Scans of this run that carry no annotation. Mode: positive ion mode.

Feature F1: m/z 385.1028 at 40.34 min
375.7826 [4] | 375.2807 [4] | 368.0765 [100] | 367.0924 [8] | 356.0562 [4] | 355.7661 [3] | 355.2650 [3] | 353.2080 [5] | 350.0647 [6] | 335.2289 [17]
334.7275 [43] | 314.7119 [4] | 284.6839 [3] | 234.1775 [9] | 120.0236 [7]

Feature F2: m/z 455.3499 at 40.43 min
437.3392 [82] | 436.3363 [100] | 435.3324 [4] | 419.3293 [3] | 418.3256 [6] | 338.2343 [6] | 337.2317 [19] | 336.2281 [7] | 227.1948 [9] | 226.1914 [7]
211.1521 [6] | 210.1682 [23] | 210.1488 [6] | 209.1649 [23]

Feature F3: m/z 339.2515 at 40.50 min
330.7383 [100] | 330.2463 [12] | 290.7071 [52] | 282.1937 [14] | 275.7200 [5] | 267.2067 [5] | 210.1488 [4]

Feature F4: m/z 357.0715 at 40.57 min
348.2599 [10] | 347.7733 [10] | 347.7496 [17] | 347.2508 [25] | 340.2594 [5] | 340.0454 [9] | 339.7542 [5] | 339.2769 [4] | 338.7462 [19] | 338.2440 [15]
337.2125 [6] | 336.2271 [4] | 322.0348 [9] | 293.2244 [5] | 291.1935 [8] | 290.7073 [6] | 284.2189 [14] | 283.7175 [14] | 275.7049 [4] | 275.2139 [9]
274.7123 [9] | 268.9953 [7] | 250.1545 [100] | 244.2020 [4] | 227.1753 [12] | 216.1231 [12] | 210.1491 [16] | 120.0236 [9]

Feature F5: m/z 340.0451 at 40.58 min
331.2531 [74] | 330.7585 [5] | 330.7380 [66] | 330.2465 [12] | 322.2492 [4] | 322.0348 [35] | 291.2088 [21] | 290.7071 [50] | 282.6955 [5] | 282.1939 [8]
276.7278 [100] | 275.7197 [5] | 267.7226 [6] | 228.1594 [7] | 227.1755 [21] | 210.1490 [30] | 209.1650 [7] | 120.0236 [4]

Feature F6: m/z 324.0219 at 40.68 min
324.0222 [21] | 306.0298 [17] | 305.0275 [100] | 296.0272 [5] | 295.0238 [34] | 252.0373 [3] | 251.0340 [27]

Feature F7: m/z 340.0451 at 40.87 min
332.2572 [3] | 331.7556 [30] | 331.2541 [71] | 323.0380 [3] | 322.0348 [6] | 277.7311 [4] | 277.2295 [36] | 276.7278 [100] | 267.7228 [4] | 228.1595 [8]
227.1755 [23] | 211.1524 [3] | 210.1490 [31] | 209.1648 [6]

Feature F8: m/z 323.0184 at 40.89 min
323.0187 [12] | 305.0274 [12] | 304.0240 [100] | 295.0238 [4] | 251.0339 [3]

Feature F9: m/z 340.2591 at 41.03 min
331.2540 [63] | 322.0347 [100] | 277.2295 [6] | 276.7278 [82] | 267.7226 [4] | 228.1595 [5] | 227.1755 [15] | 210.1489 [21] | 209.1649 [5]

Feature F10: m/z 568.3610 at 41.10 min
550.1610 [30] | 545.8331 [32] | 523.1137 [26] | 505.1035 [29] | 475.1146 [3] | 368.0769 [100] | 350.0662 [48] | 201.1024 [22]

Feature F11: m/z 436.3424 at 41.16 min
418.3436 [67] | 417.3224 [30] | 337.2316 [74] | 336.2281 [100] | 335.2443 [4] | 326.2801 [4] | 228.1594 [5] | 227.1949 [21] | 226.1914 [53] | 211.1522 [5]
210.1682 [11] | 210.1489 [18] | 209.1649 [25]

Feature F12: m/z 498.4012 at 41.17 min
482.3197 [10] | 482.1082 [7] | 481.7362 [8] | 481.3368 [89] | 481.2120 [9] | 481.1033 [18] | 471.3705 [38] | 467.3227 [86] | 455.0298 [11] | 454.3460 [15]
444.6711 [9] | 417.0879 [6] | 398.7390 [7] | 391.7450 [14] | 369.2384 [100] | 355.2379 [50] | 354.2541 [15] | 340.2599 [8] | 337.2118 [64] | 336.2388 [7]
283.1458 [9] | 266.3079 [6] | 259.2016 [17] | 245.2008 [17] | 241.1544 [21] | 228.1747 [12] | 216.0041 [6] | 210.1480 [11]

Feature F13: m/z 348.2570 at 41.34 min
339.2516 [6] | 331.0712 [22] | 321.0506 [100] | 303.0401 [30]

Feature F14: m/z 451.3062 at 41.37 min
433.3171 [4] | 429.2791 [38] | 428.7773 [100] | 354.2387 [12]

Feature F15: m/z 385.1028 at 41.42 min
368.0765 [71] | 367.0925 [8] | 357.0584 [3] | 356.0549 [8] | 353.2071 [100] | 350.0659 [3] | 335.2291 [13] | 334.7278 [31] | 234.1778 [7] | 226.1436 [6]
120.0236 [7]

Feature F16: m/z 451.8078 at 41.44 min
433.3176 [6] | 429.2791 [13] | 428.7773 [100] | 354.2390 [11]

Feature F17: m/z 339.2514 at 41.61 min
330.7514 [17] | 330.7350 [18] | 330.2463 [100] | 323.2802 [3] | 307.2016 [3] | 290.7070 [14] | 282.1937 [3] | 267.2164 [4] | 266.7146 [15] | 241.0036 [4]
210.1488 [4] | 120.0236 [3]

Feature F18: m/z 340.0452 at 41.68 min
331.2540 [62] | 330.7485 [28] | 330.2463 [62] | 322.0347 [25] | 307.2013 [3] | 290.7070 [3] | 276.7278 [100] | 267.7232 [4] | 266.7147 [7] | 228.1595 [7]
227.1754 [17] | 210.1489 [24] | 209.1648 [4]

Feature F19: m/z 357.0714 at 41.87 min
348.7438 [6] | 348.2427 [79] | 347.7403 [100] | 347.2492 [19] | 340.7613 [7] | 340.2594 [18] | 322.0346 [4] | 292.7227 [5] | 291.7002 [5] | 291.2096 [13]
291.1991 [9] | 290.7071 [20] | 284.7109 [8] | 284.2093 [11] | 282.6956 [13] | 282.1938 [18] | 268.9958 [3] | 227.1760 [4] | 120.0237 [4] | 114.0914 [4]

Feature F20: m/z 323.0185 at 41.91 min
323.0186 [19] | 305.0274 [22] | 304.0240 [100] | 295.0238 [15] | 251.0339 [12]

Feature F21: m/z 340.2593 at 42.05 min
331.7557 [5] | 331.2540 [68] | 330.7482 [20] | 330.2463 [23] | 322.0346 [11] | 277.2294 [7] | 276.7277 [100] | 267.7227 [5] | 228.1594 [7] | 227.1754 [18]
210.1490 [28] | 209.1649 [5]

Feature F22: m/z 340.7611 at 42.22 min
331.7557 [19] | 331.2542 [65] | 322.0349 [5] | 277.2296 [28] | 276.7278 [100] | 267.7227 [3] | 228.1595 [5] | 227.1755 [18] | 210.1490 [27] | 209.1650 [5]

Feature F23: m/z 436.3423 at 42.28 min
418.3438 [26] | 418.3258 [25] | 417.3224 [30] | 356.8923 [4] | 337.2315 [58] | 336.2281 [100] | 335.2441 [5] | 228.1597 [4] | 227.1950 [16] | 226.1914 [51]
211.1523 [5] | 210.1682 [8] | 210.1489 [20] | 209.1649 [24] | 120.0235 [4]

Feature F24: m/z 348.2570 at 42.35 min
340.2453 [3] | 339.7435 [100] | 339.2516 [30] | 331.0714 [8] | 330.7384 [9] | 321.0507 [40] | 303.0401 [11] | 290.7071 [14] | 284.7252 [3] | 282.1936 [4]
276.2121 [9] | 226.1438 [4]

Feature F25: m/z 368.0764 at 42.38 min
351.0694 [100] | 350.0661 [44] | 337.2122 [29]

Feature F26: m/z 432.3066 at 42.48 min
423.8178 [8] | 423.3523 [21] | 423.3145 [13] | 415.0645 [4] | 414.2852 [8] | 414.0800 [84] | 411.3690 [10] | 402.2531 [5] | 398.3247 [11] | 389.3174 [4]
387.0905 [62] | 386.0882 [7] | 384.0550 [4] | 374.2899 [4] | 369.1886 [4] | 322.9159 [64] | 321.9231 [8] | 320.9193 [100] | 319.9250 [10] | 318.9221 [14]
311.2581 [5] | 310.7592 [14] | 261.2067 [5] | 227.1733 [5] | 210.9503 [23] | 210.1494 [7] | 208.9534 [14] | 120.0236 [27]

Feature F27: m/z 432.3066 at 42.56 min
423.8530 [9] | 423.8159 [5] | 423.3518 [13] | 415.9658 [4] | 415.0773 [6] | 411.3695 [7] | 398.8268 [5] | 388.0919 [10] | 357.0680 [4] | 354.8945 [7]
323.9187 [5] | 322.9160 [63] | 321.9225 [5] | 320.9192 [100] | 319.2748 [4] | 318.9213 [15] | 311.2597 [7] | 310.7597 [10] | 278.9553 [4] | 210.9504 [18]
210.1491 [12] | 209.1651 [7] | 208.9535 [9] | 201.1906 [4] | 196.9779 [4] | 195.1284 [4] | 139.8657 [4] | 120.0237 [17]

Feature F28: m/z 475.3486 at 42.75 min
466.2751 [9] | 457.2336 [11] | 457.1242 [8] | 446.9274 [47] | 424.2832 [6] | 398.4328 [6] | 387.2489 [100] | 385.2328 [10] | 366.2426 [6] | 351.3423 [7]
337.9307 [5] | 310.2689 [7] | 282.0409 [6] | 260.7876 [6] | 249.7204 [6] | 226.1042 [6] | 204.2236 [6] | 194.9532 [7] | 188.1867 [6] | 120.0242 [8]

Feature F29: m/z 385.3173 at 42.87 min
376.2174 [5] | 375.7954 [36] | 375.7594 [7] | 375.2940 [24] | 368.0765 [37] | 367.2229 [84] | 367.0919 [4] | 353.2071 [100] | 340.2584 [5] | 335.2281 [5]
335.1965 [17] | 334.7279 [15] | 293.1843 [4] | 257.1860 [4] | 240.1596 [33] | 234.1774 [4] | 226.1438 [28] | 225.1591 [5] | 208.1332 [11]

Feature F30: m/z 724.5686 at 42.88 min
708.4474 [6] | 707.4697 [100] | 698.7073 [4] | 689.4580 [20] | 681.4906 [25] | 680.4551 [7] | 671.4476 [5] | 663.4775 [8] | 644.3806 [3] | 612.2855 [3]
611.4843 [8] | 608.4050 [13] | 583.4511 [6] | 563.3803 [6] | 552.4054 [4] | 498.3651 [9] | 489.3838 [4] | 482.3325 [3] | 402.7030 [3] | 382.2346 [5]
355.2253 [3] | 354.2393 [7] | 337.2112 [9] | 294.0645 [4] | 292.8438 [3] | 278.8875 [3] | 262.7407 [4]

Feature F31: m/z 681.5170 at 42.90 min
681.5176 [100] | 663.5076 [12] | 662.5045 [28] | 644.4937 [4] | 563.3993 [4] | 553.4510 [5] | 552.4728 [2] | 472.3574 [2] | 454.3462 [5] | 453.3633 [7]
452.3595 [3] | 437.3397 [5] | 436.3364 [27] | 435.3331 [14] | 418.3258 [3] | 417.3228 [1] | 338.2158 [2] | 337.2315 [8] | 336.2282 [9] | 335.2443 [1]
327.2838 [5] | 326.2802 [6] | 227.1948 [2] | 226.1914 [3] | 211.1522 [2] | 210.1682 [3] | 210.1489 [3] | 209.1649 [7]

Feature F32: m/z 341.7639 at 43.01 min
332.7588 [17] | 332.2576 [56] | 331.7559 [15] | 278.2327 [22] | 277.7313 [100] | 277.2297 [58] | 276.7280 [16] | 268.7260 [4] | 228.1789 [12] | 228.1595 [5]
227.1760 [13] | 212.1559 [3] | 211.1525 [19] | 210.1492 [29] | 209.1649 [6]

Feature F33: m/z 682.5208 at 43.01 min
682.5214 [100] | 664.5111 [47] | 663.5085 [98] | 645.4980 [12] | 564.4035 [10] | 554.4540 [13] | 473.3611 [6] | 455.3499 [12] | 454.3681 [15] | 453.3641 [14]
438.3437 [16] | 437.3402 [78] | 436.3373 [64] | 435.3340 [26] | 419.3298 [7] | 418.3267 [6] | 338.2348 [16] | 337.2323 [28] | 336.2288 [15] | 328.2875 [9]
327.2845 [14] | 326.2810 [9] | 227.1953 [8] | 226.1919 [10] | 211.1526 [8] | 210.1687 [14] | 210.1494 [7] | 209.1653 [17]

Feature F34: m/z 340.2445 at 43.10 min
331.7574 [10] | 331.2558 [62] | 277.2309 [16] | 276.7292 [100] | 267.7241 [3] | 228.1607 [5] | 227.1767 [19] | 210.1500 [29] | 209.1661 [4]

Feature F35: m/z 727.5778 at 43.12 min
709.4858 [100] | 708.4722 [4] | 691.4751 [17] | 683.5060 [17] | 673.4644 [7] | 665.4960 [3] | 608.4020 [9] | 596.4009 [4] | 585.4702 [4] | 580.4076 [4]
498.3652 [10] | 453.3437 [4] | 337.2122 [5]

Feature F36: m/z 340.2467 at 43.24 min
331.7557 [6] | 331.2542 [66] | 277.2296 [11] | 276.7278 [100] | 267.7227 [3] | 228.1596 [6] | 227.1756 [18] | 210.1491 [25] | 209.1650 [4]

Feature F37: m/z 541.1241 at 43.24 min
523.4416 [10] | 523.1140 [25] | 522.4382 [38] | 454.3473 [7] | 453.3442 [28] | 436.3368 [4] | 435.3335 [14] | 424.3174 [10] | 344.3108 [5] | 343.3071 [34]
337.2126 [6] | 336.2285 [7] | 315.2841 [3] | 314.2806 [24] | 210.1492 [4] | 209.1651 [8] | 201.1024 [100] | 198.1491 [4]

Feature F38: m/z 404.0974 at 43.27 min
395.7792 [25] | 395.2778 [100] | 395.1936 [14] | 394.7877 [9] | 394.6951 [7] | 394.3119 [4] | 394.1889 [4] | 386.0830 [10] | 385.0815 [6] | 371.2450 [6]
360.0499 [18] | 359.0594 [9] | 357.8148 [3] | 355.7127 [3] | 352.7394 [9] | 352.2398 [9] | 340.2576 [7] | 337.2123 [9] | 331.7464 [21] | 329.9648 [3]
248.0968 [3] | 210.1491 [7] | 124.0219 [3] | 120.0236 [17]

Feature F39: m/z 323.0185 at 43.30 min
323.0186 [29] | 305.0275 [22] | 304.0240 [100] | 295.0238 [31] | 251.0340 [23]

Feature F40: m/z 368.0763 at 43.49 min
360.2119 [15] | 359.7158 [19] | 359.2147 [55] | 351.0695 [99] | 350.2102 [3] | 350.0661 [100] | 337.2122 [10] | 209.1648 [3]

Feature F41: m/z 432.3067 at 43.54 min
423.8563 [6] | 423.3510 [21] | 423.3168 [7] | 414.5086 [5] | 414.0799 [100] | 411.3706 [11] | 398.8225 [4] | 398.3268 [9] | 387.1579 [4] | 387.0906 [94]
386.0877 [11] | 374.2928 [6] | 362.0035 [4] | 322.9161 [61] | 321.9225 [14] | 320.9192 [87] | 319.9254 [6] | 318.9221 [12] | 310.7594 [16] | 292.2918 [5]
276.7298 [4] | 261.2072 [5] | 210.9505 [22] | 210.1492 [9] | 209.1644 [7] | 208.9535 [14] | 130.8973 [5] | 120.0237 [18]

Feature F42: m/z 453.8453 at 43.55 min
444.8398 [12] | 444.3382 [24] | 435.3330 [100] | 380.8065 [5] | 336.2281 [12] | 226.1914 [6] | 210.1489 [4] | 209.1649 [14]

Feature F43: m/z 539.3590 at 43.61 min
521.0951 [6] | 517.3316 [24] | 516.8303 [100] | 494.8184 [4] | 494.3006 [4] | 485.2959 [3] | 472.8042 [5] | 199.0866 [8]

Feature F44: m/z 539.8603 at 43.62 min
522.4379 [4] | 521.0952 [5] | 517.3316 [52] | 516.8301 [100] | 494.8218 [3] | 494.3011 [4] | 343.3066 [3]

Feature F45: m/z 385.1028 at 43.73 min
375.7962 [6] | 375.2938 [41] | 368.0766 [100] | 367.0927 [7] | 357.0605 [6] | 356.0554 [7] | 350.0652 [5] | 335.2292 [16] | 334.7271 [37] | 329.2525 [3]
291.3170 [3] | 279.1769 [4] | 235.1839 [3] | 228.2242 [3] | 193.1386 [5] | 186.9809 [3] | 175.0018 [6] | 169.0193 [4] | 155.1048 [3] | 128.0269 [3]
121.8327 [4] | 120.0236 [8]

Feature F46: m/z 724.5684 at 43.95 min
712.6676 [3] | 707.5082 [100] | 698.7388 [3] | 697.5236 [11] | 689.4575 [10] | 681.4901 [10] | 671.4485 [4] | 663.4815 [5] | 648.7140 [3] | 646.4417 [3]
622.2164 [3] | 611.4860 [4] | 608.4044 [6] | 581.3918 [15] | 563.3811 [6] | 535.0242 [3] | 498.3654 [4] | 481.3374 [13] | 473.6881 [3] | 471.3536 [18]
454.3269 [4] | 453.3427 [13] | 424.2573 [3] | 371.3004 [9] | 337.2134 [6] | 336.2264 [3]

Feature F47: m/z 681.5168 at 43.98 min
681.5178 [100] | 663.5081 [21] | 662.5049 [48] | 661.5006 [2] | 645.4983 [2] | 644.4948 [6] | 570.4786 [2] | 563.3995 [5] | 553.4513 [6] | 472.3576 [3]
454.3466 [6] | 453.3637 [9] | 452.3600 [5] | 437.3399 [5] | 436.3367 [33] | 435.3335 [19] | 418.3262 [3] | 417.3230 [2] | 338.2161 [2] | 337.2317 [9]
336.2284 [11] | 327.2841 [5] | 326.2805 [6] | 227.1950 [2] | 226.1916 [4] | 210.1684 [4] | 210.1491 [3] | 209.1651 [8]

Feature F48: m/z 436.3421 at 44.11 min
418.3254 [17] | 417.3224 [30] | 337.2310 [35] | 337.2130 [29] | 336.2281 [100] | 335.2443 [5] | 326.2802 [3] | 309.2538 [5] | 228.1595 [5] | 227.1948 [11]
226.1915 [48] | 210.1682 [6] | 210.1490 [32] | 209.1649 [23] | 182.1539 [4]

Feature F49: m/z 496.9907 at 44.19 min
487.8763 [21] | 487.3753 [28] | 480.1243 [10] | 479.1241 [27] | 478.3047 [9] | 469.0389 [44] | 468.0348 [100] | 461.3495 [13] | 451.0298 [10] | 450.0235 [16]
439.9373 [6] | 434.0019 [7] | 357.1964 [7] | 344.9367 [7] | 293.8503 [7] | 291.0971 [7] | 237.1900 [8] | 223.9902 [7] | 194.0925 [7] | 156.8561 [9]
155.8406 [6] | 153.1143 [9]

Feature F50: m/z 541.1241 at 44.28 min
523.1136 [29] | 337.2125 [12] | 315.1452 [5] | 210.1492 [4] | 201.1024 [100]

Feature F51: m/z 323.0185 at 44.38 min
323.0186 [26] | 305.0276 [23] | 304.0241 [100] | 295.0238 [30] | 251.0340 [23]

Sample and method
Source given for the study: environmental samples
Mass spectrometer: LTQ Orbitrap Velos Pro
Microcosm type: biotic
Material: stream water
Time: day 28
Treatment: DBNPA biocide
Setting: East Elk stream
Health: hydraulic fracturing unimpacted
Study: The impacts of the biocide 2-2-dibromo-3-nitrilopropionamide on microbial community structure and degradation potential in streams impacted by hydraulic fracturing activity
